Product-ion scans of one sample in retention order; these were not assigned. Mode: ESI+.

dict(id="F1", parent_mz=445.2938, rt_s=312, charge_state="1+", ms2=[(445.297,100),(267.174,66),(409.273,58),(427.283,54),(297.221,48),(85.065,45),(113.059,40),(285.184,29),(351.231,26),(391.262,25),(97.065,19),(390.070,18),(95.049,17),(67.054,13)])

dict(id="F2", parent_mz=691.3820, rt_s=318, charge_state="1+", ms2=[(207.098,100),(177.088,100),(283.151,40),(163.072,23),(253.140,12),(239.125,10),(301.161,10),(269.135,9),(597.320,5),(208.102,5),(377.214,5),(237.109,4)])

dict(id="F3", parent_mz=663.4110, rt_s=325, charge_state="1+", ms2=[(333.173,100),(315.162,42),(351.183,26),(627.390,17),(374.199,14),(334.176,9),(356.189,8),(495.263,5),(316.165,4)])

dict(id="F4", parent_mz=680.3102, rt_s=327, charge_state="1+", ms2=[(465.131,100),(609.260,69),(412.156,34),(680.309,27),(438.142,25),(637.291,22),(610.262,18),(349.145,17),(364.070,15),(336.076,15),(466.135,14),(440.187,13),(442.203,12),(421.141,11)])

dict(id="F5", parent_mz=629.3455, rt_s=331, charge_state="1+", ms2=[(207.098,100),(177.088,96),(283.151,62),(301.161,12),(253.140,6),(208.102,5),(284.154,4),(269.135,4)])

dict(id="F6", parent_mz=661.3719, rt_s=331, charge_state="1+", ms2=[(207.098,100),(177.088,83),(283.151,75),(301.161,16),(315.177,8),(284.154,6),(253.140,6),(269.135,5),(208.102,5),(163.072,4),(239.125,4)])

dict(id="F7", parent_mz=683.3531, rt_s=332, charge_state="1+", ms2=[(337.159,100),(369.185,20),(683.353,16),(338.161,7)])

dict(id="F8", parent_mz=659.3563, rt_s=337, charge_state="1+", ms2=[(207.098,100),(177.088,92),(283.151,52),(301.161,15),(253.140,9),(269.135,6),(208.102,4)])

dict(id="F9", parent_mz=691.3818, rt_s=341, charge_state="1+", ms2=[(207.098,100),(177.088,83),(283.151,61),(301.161,19),(253.140,12),(208.102,6),(163.072,6),(269.136,5),(284.154,5),(239.125,4)])

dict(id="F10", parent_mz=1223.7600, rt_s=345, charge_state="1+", ms2=[(616.365,100),(630.381,58),(617.368,16),(631.384,10)])

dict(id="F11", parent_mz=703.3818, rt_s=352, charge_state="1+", ms2=[(177.088,100),(207.099,98),(283.151,39),(301.161,9),(253.140,7),(208.102,5)])

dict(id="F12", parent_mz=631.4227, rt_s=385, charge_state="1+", ms2=[(335.189,100),(317.178,58),(358.205,22),(376.215,17),(353.199,16),(336.192,9),(318.181,6),(275.236,5),(232.129,5)])

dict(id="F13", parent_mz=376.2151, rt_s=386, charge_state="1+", ms2=[(335.189,100),(317.178,73),(358.204,28),(376.214,15),(353.199,14),(336.192,13),(318.182,8),(359.208,4)])

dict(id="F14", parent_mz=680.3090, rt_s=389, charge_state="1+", ms2=[(465.131,100),(609.260,60),(412.156,37),(680.309,21),(637.292,19),(438.143,18),(364.071,14),(421.142,13),(610.264,12),(440.188,12),(466.134,12),(442.203,10),(288.052,10),(447.118,8)])

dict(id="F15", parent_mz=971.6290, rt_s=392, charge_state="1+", ms2=[(433.291,100),(520.360,74),(417.296,22),(434.294,13),(521.363,12)])

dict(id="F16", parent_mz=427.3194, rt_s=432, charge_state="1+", ms2=[(71.049,100),(427.323,92),(69.070,86),(161.132,82),(324.325,73),(409.311,48),(107.085,44),(95.085,44),(168.102,42),(214.107,42),(133.101,40),(267.173,40),(105.070,37),(83.085,33)])

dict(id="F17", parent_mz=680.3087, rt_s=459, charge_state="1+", ms2=[(465.131,100),(609.260,89),(680.309,41),(412.156,36),(637.291,26),(438.144,24),(610.263,18),(421.141,14),(364.071,13),(466.134,13),(440.188,13),(336.076,10),(288.052,10),(483.205,9)])

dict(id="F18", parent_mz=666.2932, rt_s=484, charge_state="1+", ms2=[(595.245,100),(451.115,91),(666.294,45),(398.140,29),(623.276,27),(424.128,22),(596.249,21),(407.125,13),(412.156,11),(452.117,10),(465.130,10),(434.112,8),(147.117,8),(426.174,8)])

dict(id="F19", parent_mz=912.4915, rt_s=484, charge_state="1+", ms2=[(484.213,100),(412.156,90),(912.491,70),(502.224,66),(841.441,58),(501.216,40),(430.166,30),(525.240,30),(410.140,25),(869.473,23),(697.311,21),(485.218,18),(842.444,18),(465.131,16)])

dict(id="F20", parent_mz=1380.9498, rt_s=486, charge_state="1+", ms2=[(210.148,100),(682.460,50),(228.159,44),(100.112,24),(328.211,16),(200.164,15),(555.362,12),(683.463,9),(455.310,7),(211.152,5)])

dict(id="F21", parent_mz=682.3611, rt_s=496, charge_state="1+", ms2=[(210.148,100),(228.159,48),(100.112,47),(200.164,22),(328.211,16),(611.266,9),(466.134,8),(581.241,7),(637.303,7),(555.363,7),(610.263,6),(467.136,5),(211.152,5),(465.130,4)])

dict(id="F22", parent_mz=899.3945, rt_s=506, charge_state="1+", ms2=[(609.260,100),(680.309,88),(465.131,85),(412.156,46),(637.292,28),(681.312,22),(610.263,21),(438.143,20),(484.213,19),(470.198,18),(827.426,16),(398.141,16),(485.219,13),(421.141,12)])

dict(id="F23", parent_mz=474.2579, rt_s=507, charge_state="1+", ms2=[(474.258,100),(229.068,20),(273.058,20),(62.982,7),(456.247,7),(190.083,5),(430.232,5),(241.068,5),(404.216,4),(173.005,4),(214.081,3),(403.208,2),(171.997,2),(77.969,2)])

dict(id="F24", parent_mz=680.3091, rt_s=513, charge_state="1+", ms2=[(465.131,100),(609.260,77),(412.156,38),(680.308,33),(637.291,22),(438.143,19),(610.263,17),(466.134,14),(421.141,13),(364.071,13),(440.188,12),(447.119,11),(288.052,10),(442.203,10)])

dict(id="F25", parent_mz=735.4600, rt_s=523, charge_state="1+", ms2=[(735.460,100),(184.073,40),(337.159,9),(381.184,5),(401.213,4),(177.088,4),(207.098,4),(325.161,3),(86.096,3),(185.077,3),(383.201,2)])

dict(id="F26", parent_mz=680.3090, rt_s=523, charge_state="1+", ms2=[(465.131,100),(609.260,85),(412.156,39),(680.309,39),(177.088,28),(637.291,24),(438.143,22),(610.263,17),(207.098,17),(364.071,14),(466.133,13),(421.141,12),(440.188,12),(442.203,10)])

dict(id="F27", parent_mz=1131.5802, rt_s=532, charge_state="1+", ms2=[(912.491,100),(1131.581,79),(484.213,74),(412.156,66),(502.223,54),(841.441,53),(525.240,34),(769.384,27),(465.131,26),(697.310,24),(501.216,22),(430.166,21),(913.493,21),(869.472,17)])

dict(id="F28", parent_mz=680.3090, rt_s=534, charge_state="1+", ms2=[(465.131,100),(609.260,97),(680.310,42),(412.156,39),(637.291,28),(438.143,23),(610.263,19),(421.141,15),(364.071,14),(466.133,14),(440.188,13),(288.052,11),(442.202,11),(336.076,10)])

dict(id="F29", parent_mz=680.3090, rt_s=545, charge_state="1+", ms2=[(465.131,100),(609.260,91),(680.309,41),(412.156,36),(637.291,27),(438.143,22),(610.263,19),(466.134,14),(364.071,13),(440.189,13),(421.141,12),(442.203,11),(447.118,10),(288.052,9)])

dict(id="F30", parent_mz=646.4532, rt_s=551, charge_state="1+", ms2=[(277.143,100),(379.210,79),(203.070,75),(305.138,51),(221.080,50),(249.075,31),(175.075,27),(280.154,24),(351.216,24),(425.291,24),(161.059,23),(586.406,23),(453.284,21),(249.148,20)])

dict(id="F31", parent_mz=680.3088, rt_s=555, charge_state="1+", ms2=[(465.131,100),(609.260,86),(680.309,39),(412.156,37),(637.291,26),(438.143,23),(610.263,18),(421.141,13),(440.188,12),(364.071,12),(466.134,12),(442.203,10),(336.075,10),(288.052,10)])

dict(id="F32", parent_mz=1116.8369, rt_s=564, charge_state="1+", ms2=[(919.732,100),(1116.837,76),(220.094,29),(918.720,29),(920.735,28),(639.494,24),(321.239,14),(319.223,12),(637.479,9),(638.480,9),(81.068,6),(640.496,5),(198.109,5),(95.083,5)])

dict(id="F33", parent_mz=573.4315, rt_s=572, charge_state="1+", ms2=[(177.088,100),(207.098,58),(283.151,17),(270.279,15),(253.140,14),(329.192,9),(465.353,6)])

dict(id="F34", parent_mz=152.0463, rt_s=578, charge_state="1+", ms2=[(111.020,100),(88.004,40),(112.018,28),(97.009,19),(89.002,10),(115.964,9),(100.014,7),(133.974,6),(138.980,6),(98.007,6),(78.999,5)])

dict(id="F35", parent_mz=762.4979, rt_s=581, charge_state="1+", ms2=[(184.073,100),(457.231,20),(120.966,16),(185.076,14),(426.237,10),(337.273,8),(86.096,8)])

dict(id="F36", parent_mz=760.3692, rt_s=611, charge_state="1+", ms2=[(184.073,100),(760.371,16),(86.096,10),(671.312,7),(529.198,6),(185.077,5),(689.321,5),(125.000,4)])

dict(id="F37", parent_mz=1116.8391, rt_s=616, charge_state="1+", ms2=[(919.732,100),(1116.839,71),(220.090,27),(639.493,26),(920.737,24),(918.721,18),(319.223,14),(637.478,12),(321.239,9),(638.479,6),(95.083,6),(81.068,5),(198.108,5)])

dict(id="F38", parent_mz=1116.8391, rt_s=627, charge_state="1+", ms2=[(919.732,100),(1116.838,79),(920.736,26),(220.094,22),(639.494,18),(918.721,16),(319.224,11),(321.239,8),(637.478,8),(638.481,4),(95.084,4)])

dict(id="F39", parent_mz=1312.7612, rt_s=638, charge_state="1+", ms2=[(484.213,100),(912.491,86),(412.156,81),(913.494,64),(502.223,60),(501.217,53),(882.479,51),(525.240,50),(841.441,40),(485.221,38),(883.481,35),(811.429,33),(430.166,33),(483.207,29)])

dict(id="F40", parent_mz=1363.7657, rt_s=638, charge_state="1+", ms2=[(1363.765,100),(484.213,21),(912.492,20),(412.156,18),(841.440,16),(502.224,14),(525.241,11),(769.383,9),(697.312,8),(430.167,6),(935.479,6),(869.472,6),(913.495,5),(501.217,5)])

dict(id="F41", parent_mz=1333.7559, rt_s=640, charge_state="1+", ms2=[(1333.755,100),(935.481,36),(236.089,18),(484.214,16),(412.156,15),(380.219,14),(502.223,10),(905.475,10),(860.399,10),(163.024,8),(936.480,8),(434.264,8),(525.240,8),(912.494,7)])

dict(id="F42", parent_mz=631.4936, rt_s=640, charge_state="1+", ms2=[(474.312,100),(586.437,64),(530.375,55),(418.250,40),(475.315,22),(587.440,18),(362.187,15),(531.378,13),(419.253,8),(57.070,4)])

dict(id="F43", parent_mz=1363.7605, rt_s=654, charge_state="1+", ms2=[(1363.763,100),(912.491,21),(484.213,21),(841.441,17),(412.156,16),(502.224,16),(525.239,10),(769.383,9),(697.310,8),(934.473,7),(935.481,7),(430.166,6),(869.473,6),(501.217,6)])

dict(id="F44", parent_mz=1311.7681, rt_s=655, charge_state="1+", ms2=[(912.491,100),(882.480,98),(412.156,78),(484.213,71),(501.217,65),(894.482,49),(811.430,48),(502.224,47),(525.240,41),(841.439,39),(913.495,35),(864.466,31),(883.483,30),(483.208,30)])

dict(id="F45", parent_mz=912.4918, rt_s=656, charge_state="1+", ms2=[(484.213,100),(412.156,90),(502.224,73),(912.492,68),(841.441,63),(501.216,48),(525.240,35),(430.167,33),(410.140,23),(697.311,22),(485.219,21),(869.473,20),(842.445,19),(769.383,18)])

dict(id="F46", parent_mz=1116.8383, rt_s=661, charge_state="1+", ms2=[(919.732,100),(1116.837,89),(220.094,25),(920.735,24),(639.494,17),(319.224,10),(918.719,9),(321.239,8),(637.477,7),(81.069,6),(95.084,6)])

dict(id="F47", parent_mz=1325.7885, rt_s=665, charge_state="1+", ms2=[(896.496,100),(412.156,76),(825.446,63),(484.213,54),(912.492,39),(609.298,38),(502.224,30),(878.483,25),(897.497,24),(465.130,24),(525.241,23),(501.217,22),(596.254,22),(841.441,22)])

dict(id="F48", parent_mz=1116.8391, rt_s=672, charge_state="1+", ms2=[(919.732,100),(1116.838,81),(920.736,29),(220.094,25),(639.494,22),(319.223,10),(321.239,10),(637.479,9),(918.720,7),(81.068,5),(95.083,5),(640.496,4)])

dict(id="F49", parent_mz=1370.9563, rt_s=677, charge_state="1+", ms2=[(495.265,100),(663.451,83),(551.328,59),(607.389,50),(439.202,43),(664.455,39),(496.268,34),(552.331,22),(608.393,22),(383.140,14),(440.206,12),(708.508,10),(665.458,8),(497.271,5)])

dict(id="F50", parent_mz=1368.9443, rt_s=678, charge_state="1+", ms2=[(495.265,100),(663.451,67),(551.327,63),(607.389,48),(439.202,38),(664.455,14),(496.268,13),(383.139,11),(552.331,10),(608.393,9),(440.205,5)])

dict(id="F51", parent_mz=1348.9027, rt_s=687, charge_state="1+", ms2=[(685.432,100),(686.435,49),(726.459,9),(727.461,5)])

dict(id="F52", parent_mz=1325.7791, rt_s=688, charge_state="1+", ms2=[(495.265,100),(896.497,74),(551.327,53),(607.390,47),(439.202,44),(825.446,43),(663.452,37),(484.213,32),(412.156,31),(609.298,28),(912.492,23),(502.224,22),(383.140,19),(897.502,18)])

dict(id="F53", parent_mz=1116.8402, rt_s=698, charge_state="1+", ms2=[(919.733,100),(1116.838,87),(920.737,25),(220.094,23),(639.494,20),(319.224,11),(321.239,9),(637.478,8),(918.720,6),(81.068,5),(95.084,5)])

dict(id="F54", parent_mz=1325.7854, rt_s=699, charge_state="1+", ms2=[(896.497,100),(825.447,44),(484.213,37),(412.156,35),(912.490,31),(609.297,29),(897.498,24),(502.223,22),(878.484,21),(501.217,20),(596.253,19),(465.131,15),(841.440,15),(650.322,15)])

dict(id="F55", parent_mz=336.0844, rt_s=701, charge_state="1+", ms2=[(229.959,100),(336.084,44),(313.068,33),(238.996,31),(295.058,17),(233.991,16),(211.001,11),(81.070,8),(280.023,8),(257.006,8),(290.053,8),(187.985,4),(67.054,4),(69.070,4)])

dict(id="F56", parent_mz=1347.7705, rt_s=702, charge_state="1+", ms2=[(1347.771,100),(412.156,13),(825.447,13),(935.480,11),(484.214,11),(919.487,10),(609.298,10),(236.089,9),(502.224,9),(380.218,8),(896.497,8),(163.024,8),(596.253,6),(936.486,5)])

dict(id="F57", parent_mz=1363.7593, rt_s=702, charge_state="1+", ms2=[(1363.762,100),(484.213,41),(412.156,40),(502.224,26),(912.491,26),(841.440,20),(525.239,17),(913.494,16),(935.478,14),(485.216,13),(842.444,13),(697.310,12),(934.468,11),(769.386,11)])

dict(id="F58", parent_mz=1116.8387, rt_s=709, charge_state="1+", ms2=[(919.733,100),(1116.838,67),(220.094,28),(639.493,27),(920.736,22),(319.224,15),(321.239,11),(637.478,10),(81.068,5),(918.721,5)])

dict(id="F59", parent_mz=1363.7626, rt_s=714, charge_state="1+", ms2=[(1363.762,100),(484.213,29),(412.156,25),(502.224,21),(912.492,19),(841.441,18),(525.240,14),(697.312,13),(769.381,10),(935.480,9),(501.216,9),(869.472,8),(430.167,8),(934.472,7)])

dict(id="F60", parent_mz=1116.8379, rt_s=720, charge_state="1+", ms2=[(919.733,100),(1116.838,78),(220.094,26),(920.736,24),(639.493,23),(319.223,12),(321.239,12),(637.478,8),(81.069,7),(95.084,6),(918.724,5)])

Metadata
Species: Alternaria
Acquired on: Q Exactive
Study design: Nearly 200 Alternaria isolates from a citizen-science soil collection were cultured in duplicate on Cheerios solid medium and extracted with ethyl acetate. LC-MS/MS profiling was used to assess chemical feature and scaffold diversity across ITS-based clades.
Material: fungal culture extract
Extract: ethyl acetate
Time: 3 weeks
Method: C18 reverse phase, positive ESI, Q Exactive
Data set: Chemical and Genetic Fungal Diversity
Repository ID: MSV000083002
